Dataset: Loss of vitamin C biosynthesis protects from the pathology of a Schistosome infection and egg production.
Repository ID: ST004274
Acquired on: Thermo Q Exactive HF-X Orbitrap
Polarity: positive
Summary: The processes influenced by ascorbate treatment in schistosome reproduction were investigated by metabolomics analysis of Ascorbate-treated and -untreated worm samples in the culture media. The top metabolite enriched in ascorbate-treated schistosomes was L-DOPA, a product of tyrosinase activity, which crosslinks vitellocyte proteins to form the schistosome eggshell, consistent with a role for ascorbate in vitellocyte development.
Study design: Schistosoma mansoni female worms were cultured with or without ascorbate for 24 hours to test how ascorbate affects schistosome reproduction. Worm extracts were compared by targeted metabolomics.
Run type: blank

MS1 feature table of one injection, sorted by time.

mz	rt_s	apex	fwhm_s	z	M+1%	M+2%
212.089	545	7.9e4	12	-	-	-
266.114	545	6.7e4	14	-	-	-
212.152	545	5.4e4	17	-	-	-
83.074	545	3.4e4	53	-	-	-
226.154	546	7.3e5	26	1	10	-
209.128	546	1.0e5	29	-	-	-
145.097	546	6.4e4	7	-	-	-
122.106	546	6.0e4	16	-	-	-
199.107	546	3.9e4	13	-	-	-
452.879	546	3.6e4	14	-	-	-
516.299	546	3.5e4	20	-	-	-
221.076	546	3.4e4	10	-	-	-
143.081	547	7.8e4	13	-	-	-
195.122	547	7.6e4	9	-	-	-
220.925	547	6.6e4	12	-	-	-
772.272	547	4.1e4	12	-	-	-
236.899	547	3.8e4	17	-	-	-
362.854	548	4.6e4	23	-	-	-
314.146	548	4.5e4	41	-	-	-
174.895	548	4.0e4	26	-	-	-
165.065	548	3.9e4	20	-	-	-
291.129	549	1.1e5	10	-	-	-
154.044	549	7.0e4	39	-	-	-
117.074	549	4.9e4	35	-	-	-
300.201	549	4.7e4	66	-	-	-
226.143	549	4.2e4	8	-	-	-
357.066	549	4.2e4	17	-	-	-
482.403	549	3.6e4	10	-	-	-
192.032	549	3.4e4	16	-	-	-
403.179	551	6.3e4	13	-	-	-
142.948	552	2.2e5	29	-	-	-
158.922	552	1.5e5	14	-	-	-
166.054	552	3.9e4	31	-	-	-
202.885	552	3.7e4	28	-	-	-
164.929	553	1.2e5	30	-	-	-
157.133	553	5.4e4	30	-	-	-
188.092	553	4.8e4	35	-	-	-
606.869	553	4.3e4	12	-	-	-
428.035	553	3.9e4	13	-	-	-
215.102	553	3.5e4	16	-	-	-
650.393	553	3.5e4	7	-	-	-
168.068	553	3.4e4	12	-	-	-
265.111	554	5.2e5	48	-	-	-
156.073	554	1.1e5	9	-	-	-
196.877	554	5.0e4	34	-	-	-
250.177	554	4.2e4	7	-	-	-
85.076	554	4.2e4	50	-	-	-
374.902	554	3.8e4	16	-	-	-
297.158	554	3.7e4	42	-	-	-
227.175	554	3.5e4	43	-	-	-
122.106	555	7.1e4	23	-	-	-
95.062	555	4.3e4	10	-	-	-
376.170	555	4.2e4	10	-	-	-
138.055	556	4.6e4	50	-	-	-
152.070	556	4.3e4	8	-	-	-
175.118	558	5.4e4	30	-	-	-
241.154	558	5.2e4	9	-	-	-
184.919	558	3.8e4	16	-	-	-
318.299	558	3.7e4	10	-	-	-
180.903	559	1.0e5	26	-	-	-
150.112	559	6.4e4	23	-	-	-
132.076	559	3.9e4	12	-	-	-
118.084	560	1.3e5	23	-	-	-
212.037	560	6.4e4	45	-	-	-
118.085	561	4.3e5	6	-	-	-
699.253	561	4.3e4	7	-	-	-
115.050	561	4.0e4	9	-	-	-
124.087	562	4.2e5	24	-	-	-
134.117	562	9.8e4	16	-	-	-
225.426	562	8.1e4	6	-	-	-
121.064	562	7.1e4	38	-	-	-
212.152	562	6.4e4	21	-	-	-
103.086	562	6.1e4	16	-	-	-
153.063	562	5.1e4	31	-	-	-
262.110	562	4.9e4	35	-	-	-
226.143	562	4.7e4	10	-	-	-
516.300	562	3.4e4	27	-	-	-
93.045	563	1.1e5	23	-	-	-
118.062	563	1.1e5	46	-	-	-
136.086	563	1.0e5	23	-	-	-
189.073	563	8.0e4	9	-	-	-
540.328	563	5.2e4	22	-	-	-
126.066	563	4.9e4	21	-	-	-
235.080	563	4.5e4	10	-	-	-
604.351	563	4.4e4	21	-	-	-
153.102	563	4.1e4	7	-	-	-
300.470	563	4.0e4	32	-	-	-
102.034	563	3.9e4	13	-	-	-
496.302	563	3.7e4	23	-	-	-
132.121	563	3.5e4	37	-	-	-
156.073	564	1.1e5	12	-	-	-
157.073	564	7.3e4	10	-	-	-
212.089	566	9.8e4	30	-	-	-
212.152	566	5.6e4	24	-	-	-
211.107	566	4.6e4	34	-	-	-
129.069	566	4.4e4	16	-	-	-
117.070	566	4.3e4	23	-	-	-
232.979	566	3.7e4	7	-	-	-
212.101	567	1.4e5	34	-	-	-
213.123	567	8.8e4	31	-	-	-
156.081	567	7.8e4	3	-	-	-
202.180	567	7.0e4	20	-	-	-
206.991	567	4.4e4	39	-	-	-
397.294	567	4.3e4	17	-	-	-
459.349	567	4.3e4	77	-	-	-
299.061	567	4.2e4	23	-	-	-
92.057	567	3.5e4	21	-	-	-
156.079	568	9.8e4	27	-	-	-
159.076	568	5.3e4	19	-	-	-
199.001	568	4.5e4	35	-	-	-
231.133	568	3.6e4	22	-	-	-
117.102	569	8.9e4	19	-	-	-
170.095	569	6.0e4	24	-	-	-
246.921	569	4.2e4	13	-	-	-
452.320	569	3.5e4	9	-	-	-
122.106	570	6.2e4	37	-	-	-
628.380	570	5.1e4	17	-	-	-
308.090	570	4.9e4	30	-	-	-
142.086	570	4.3e4	55	-	-	-
374.154	570	4.3e4	32	-	-	-
112.895	570	4.1e4	6	-	-	-
115.094	570	3.6e4	26	-	-	-
122.096	570	3.5e4	6	-	-	-
118.094	571	4.1e4	29	-	-	-
82.052	573	7.5e4	17	-	-	-
376.170	573	6.4e4	8	-	-	-
562.341	573	5.0e4	31	-	-	-
284.221	573	4.8e4	27	-	-	-
154.005	573	4.7e4	12	-	-	-
476.305	573	4.0e4	8	-	-	-
119.126	573	3.9e4	29	-	-	-
250.177	573	3.9e4	6	-	-	-
198.123	574	8.5e4	5	-	-	-
156.041	574	7.4e4	31	-	-	-
212.039	574	6.2e4	21	-	-	-
606.367	574	5.6e4	30	-	-	-
518.315	574	4.8e4	27	-	-	-
503.375	574	4.4e4	29	-	-	-
212.101	575	9.4e4	44	-	-	-
209.153	575	5.5e4	13	-	-	-
95.078	576	3.9e4	20	-	-	-
181.097	576	3.8e4	27	-	-	-
196.117	577	3.6e4	16	-	-	-
118.064	578	8.5e4	15	-	-	-
156.072	578	7.0e4	10	-	-	-
201.983	578	6.6e4	12	-	-	-
144.927	580	4.9e5	68	-	-	-
199.107	580	4.6e4	42	-	-	-
328.160	580	4.2e4	28	-	-	-
206.991	580	4.1e4	16	-	-	-
699.253	580	3.9e4	75	-	-	-
624.234	580	3.5e4	13	-	-	-
304.899	581	7.2e4	17	-	-	-
382.875	581	3.8e4	31	-	-	-
156.040	582	7.5e4	41	-	-	-
122.056	582	6.9e4	59	-	-	-
448.116	582	4.2e4	26	-	-	-
123.079	582	4.0e4	16	-	-	-
149.071	582	3.9e4	32	-	-	-
89.071	583	1.5e5	132	-	-	-
116.107	583	4.1e4	32	-	-	-
400.242	583	3.6e4	22	-	-	-
212.152	584	5.1e4	14	-	-	-
384.221	584	4.0e4	13	-	-	-
150.026	584	3.9e4	35	-	-	-
772.273	584	3.5e4	37	-	-	-
156.113	585	7.7e4	10	-	-	-
114.091	587	6.1e5	343	-	-	-
128.953	587	5.1e5	80	-	-	-
78.956	587	2.0e5	99	-	-	-
137.065	587	4.5e4	101	-	-	-
107.060	587	3.9e4	14	-	-	-
154.005	587	3.5e4	8	-	-	-
122.078	588	6.6e4	31	-	-	-
628.882	588	3.8e4	9	-	-	-
156.067	588	3.4e4	12	-	-	-
160.901	589	2.0e5	51	-	-	-
94.929	589	9.7e4	55	-	-	-
244.932	589	4.9e4	67	-	-	-
283.174	589	4.5e4	57	-	-	-
112.895	589	3.8e4	29	-	-	-
250.177	589	3.4e4	12	-	-	-
235.080	590	4.5e4	19	-	-	-
156.089	590	3.5e4	17	-	-	-
284.221	591	4.6e4	22	-	-	-
562.843	591	3.8e4	8	-	-	-
202.143	591	3.4e4	10	-	-	-
118.122	592	5.9e5	75	1	8	-
156.080	592	1.0e5	26	-	-	-
156.073	592	8.6e4	6	-	-	-
156.072	592	6.8e4	12	-	-	-
206.128	592	4.2e4	65	-	-	-
212.090	594	7.8e4	17	-	-	-
138.066	594	4.5e4	21	-	-	-
157.080	595	5.6e5	65	-	-	-
91.054	595	3.6e5	92	-	-	-
175.144	595	1.9e5	15	-	-	-
190.049	595	5.0e4	48	-	-	-
179.063	595	5.0e4	12	-	-	-
263.204	595	4.5e4	31	-	-	-
206.991	595	4.3e4	37	-	-	-
132.076	595	4.3e4	12	-	-	-
468.853	596	4.7e4	44	-	-	-
231.133	596	3.9e4	13	-	-	-
311.134	596	3.5e4	10	-	-	-
114.073	597	8.4e4	13	-	-	-
226.971	597	7.7e4	13	-	-	-
433.329	597	5.2e4	61	-	-	-
452.879	597	5.1e4	35	-	-	-
452.321	597	4.3e4	23	-	-	-
156.064	597	4.0e4	20	-	-	-
182.032	597	3.5e4	6	-	-	-
76.076	598	5.7e5	7	-	-	-
225.426	598	8.2e4	23	-	-	-
194.081	598	5.7e4	13	-	-	-
212.152	598	5.6e4	30	-	-	-
648.378	598	4.4e4	6	-	-	-
650.393	598	4.4e4	29	-	-	-
318.299	598	4.1e4	28	-	-	-
95.078	598	4.1e4	38	-	-	-
328.160	598	4.0e4	19	-	-	-
124.087	599	3.1e5	7	-	-	-
195.122	599	1.0e5	38	-	-	-
212.139	599	8.8e4	33	-	-	-
74.060	599	5.4e4	10	-	-	-
322.909	600	9.4e4	35	-	-	-
547.402	600	5.3e4	10	-	-	-
390.876	600	4.8e4	27	-	-	-
399.111	600	4.7e4	20	-	-	-
242.175	600	4.6e4	23	-	-	-
377.129	602	8.6e4	15	-	-	-
236.149	602	6.4e4	6	-	-	-
540.328	602	5.5e4	28	2	46	-
209.012	602	4.9e4	15	-	-	-
508.001	602	4.4e4	17	-	-	-
168.068	602	3.7e4	24	-	-	-
126.074	602	3.3e4	16	-	-	-
169.133	603	2.3e5	57	-	-	-
142.097	603	4.7e4	20	-	-	-
170.096	603	4.6e4	34	-	-	-
281.967	603	4.3e4	15	-	-	-
105.070	603	4.2e4	59	-	-	-
169.097	603	3.6e4	56	-	-	-
190.107	604	6.1e4	45	-	-	-
155.154	604	5.9e4	29	-	-	-
260.906	604	4.7e4	36	-	-	-
149.070	604	4.5e4	23	-	-	-
354.856	604	3.7e4	7	-	-	-
167.081	605	7.7e4	12	-	-	-
298.943	605	5.9e4	12	-	-	-
182.190	605	4.6e4	58	-	-	-
153.063	605	4.4e4	43	-	-	-
351.936	605	4.4e4	30	-	-	-
129.069	605	4.3e4	28	-	-	-
156.113	606	8.7e4	35	-	-	-
120.080	606	4.1e4	16	-	-	-
199.001	606	3.8e4	35	-	-	-
156.073	607	1.9e5	20	-	-	-
252.143	607	1.1e5	84	-	-	-
212.089	607	8.8e4	31	-	-	-
166.097	607	6.0e4	5	-	-	-
359.027	607	3.8e4	16	-	-	-
153.091	607	3.7e4	23	-	-	-
772.271	607	3.4e4	30	-	-	-
415.323	609	3.9e4	17	-	-	-
72.081	609	3.8e4	35	-	-	-
372.102	610	7.5e4	32	-	-	-
156.040	610	7.4e4	22	-	-	-
241.154	610	5.2e4	30	-	-	-
156.080	611	9.2e4	16	-	-	-
212.101	611	8.6e4	17	-	-	-
275.977	611	5.6e4	23	-	-	-
230.247	611	5.2e4	64	-	-	-
584.353	611	4.9e4	20	-	-	-
648.377	611	4.2e4	5	-	-	-
158.081	612	7.8e4	48	-	-	-
166.107	612	7.4e4	37	-	-	-
250.177	612	4.8e4	19	-	-	-
248.169	612	3.4e4	9	-	-	-
165.050	613	6.0e5	104	-	-	-
122.106	613	5.3e4	23	-	-	-
503.375	613	4.9e4	24	-	-	-
496.303	613	4.6e4	52	-	-	-
211.107	613	4.5e4	28	-	-	-
448.116	613	4.1e4	26	-	-	-
133.097	613	3.8e4	20	-	-	-
397.293	614	4.5e4	52	-	-	-
124.087	616	3.9e5	15	-	-	-
212.089	616	9.1e4	21	-	-	-
164.128	616	8.0e4	27	-	-	-
200.128	616	7.1e4	41	-	-	-
239.138	616	5.9e4	31	-	-	-
164.091	616	5.7e4	12	-	-	-
118.064	616	5.1e4	9	-	-	-
157.133	616	4.2e4	16	-	-	-
315.079	617	3.2e5	7	1	11	-
316.817	617	4.6e4	6	-	-	-
180.894	618	3.1e5	26	-	-	-
178.986	618	3.9e4	13	-	-	-
300.470	618	3.5e4	77	-	-	-
159.076	619	4.9e4	37	-	-	-
190.071	619	3.8e4	23	-	-	-
227.175	619	3.5e4	10	-	-	-
139.987	619	3.4e4	10	-	-	-
239.105	620	7.1e4	15	-	-	-
170.096	620	5.2e4	6	-	-	-
157.080	621	4.7e5	19	-	-	-
92.070	621	1.1e5	17	-	-	-
156.080	621	1.0e5	6	-	-	-
225.427	621	7.2e4	28	-	-	-
331.044	621	5.7e4	7	-	-	-
327.200	621	4.7e4	17	-	-	-
227.183	621	4.6e4	22	-	-	-
297.159	621	3.9e4	39	-	-	-
314.146	623	5.8e4	13	-	-	-
118.064	623	4.2e4	10	-	-	-
118.089	624	1.2e5	6	-	-	-
299.084	624	6.0e4	10	-	-	-
165.113	624	5.6e4	44	-	-	-
562.340	624	5.3e4	19	-	-	-
138.055	624	4.7e4	30	-	-	-
503.375	624	4.5e4	16	-	-	-
474.289	624	4.1e4	10	-	-	-
256.175	624	3.8e4	19	-	-	-
150.026	624	3.8e4	22	-	-	-
230.174	624	3.7e4	10	-	-	-
182.031	624	3.5e4	23	-	-	-
277.102	625	5.4e5	9	1	9	-
259.092	625	1.6e5	9	-	-	-
400.243	625	4.8e4	10	-	-	-
196.868	626	1.3e5	26	-	-	-
156.081	626	6.0e4	5	-	-	-
316.817	626	5.9e4	8	-	-	-
359.027	626	4.7e4	27	-	-	-
170.096	626	3.8e4	8	-	-	-
300.842	627	9.2e4	12	-	-	-
284.221	627	7.1e4	29	-	-	-
226.143	627	4.0e4	24	-	-	-
115.094	627	4.0e4	91	-	-	-
212.105	627	3.7e4	6	-	-	-
158.912	628	3.8e5	8	-	-	-
346.331	628	2.2e5	111	-	-	-
294.835	628	1.5e5	9	-	-	-
132.065	628	1.1e5	10	-	-	-
212.037	628	7.7e4	14	-	-	-
308.090	628	7.0e4	15	-	-	-
663.450	628	6.5e4	19	-	-	-
148.096	628	6.4e4	43	-	-	-
154.087	628	6.2e4	23	-	-	-
194.102	628	5.8e4	17	-	-	-
280.858	628	4.2e4	9	-	-	-
100.039	628	4.2e4	63	-	-	-
117.070	628	4.1e4	6	-	-	-
489.947	628	4.0e4	5	-	-	-
278.861	629	4.6e5	8	-	-	-
160.060	629	2.2e5	7	-	-	-
398.810	629	1.9e5	8	-	-	-
310.200	629	1.5e5	15	-	-	-
228.195	629	1.4e5	65	-	-	-
183.965	629	1.3e5	8	-	-	-
382.836	629	1.1e5	9	-	-	-
518.759	629	6.8e4	5	-	-	-
194.084	629	6.3e4	8	-	-	-
212.152	629	6.3e4	27	-	-	-
180.086	629	6.1e4	8	-	-	-
137.070	629	5.0e4	46	-	-	-
262.110	629	5.0e4	8	-	-	-
308.108	629	4.7e4	5	-	-	-
415.210	629	3.3e4	15	-	-	-
262.887	631	4.5e5	7	-	-	-
212.101	631	1.5e5	20	-	-	-
414.783	631	1.3e5	7	-	-	-
174.886	631	1.1e5	13	-	-	-
193.001	631	8.0e4	12	-	-	-
257.932	631	7.1e4	7	-	-	-
244.190	631	5.5e4	20	-	-	-
206.066	631	5.1e4	24	-	-	-
420.791	631	5.1e4	6	-	-	-
142.086	631	4.6e4	75	-	-	-
283.174	631	4.1e4	39	-	-	-
136.061	632	8.0e5	44	-	-	-
164.920	632	2.8e5	27	-	-	-
154.044	632	9.7e4	14	-	-	-
167.048	632	7.5e4	21	-	-	-
202.107	632	6.8e4	31	-	-	-
284.869	632	6.1e4	10	-	-	-
148.060	632	4.9e4	28	-	-	-
159.076	632	4.2e4	38	-	-	-
358.871	632	3.8e4	24	-	-	-
188.092	632	3.5e4	38	-	-	-
181.169	632	3.4e4	22	-	-	-
262.201	633	2.4e5	102	1	18	-
263.087	633	1.8e5	9	1	14	-
129.065	633	8.5e4	32	-	-	-
212.164	633	8.5e4	15	-	-	-
225.428	633	7.8e4	10	-	-	-
257.149	633	7.4e4	13	-	-	-
122.056	633	5.7e4	51	-	-	-
245.076	633	5.4e4	9	-	-	-
107.060	633	4.6e4	57	-	-	-
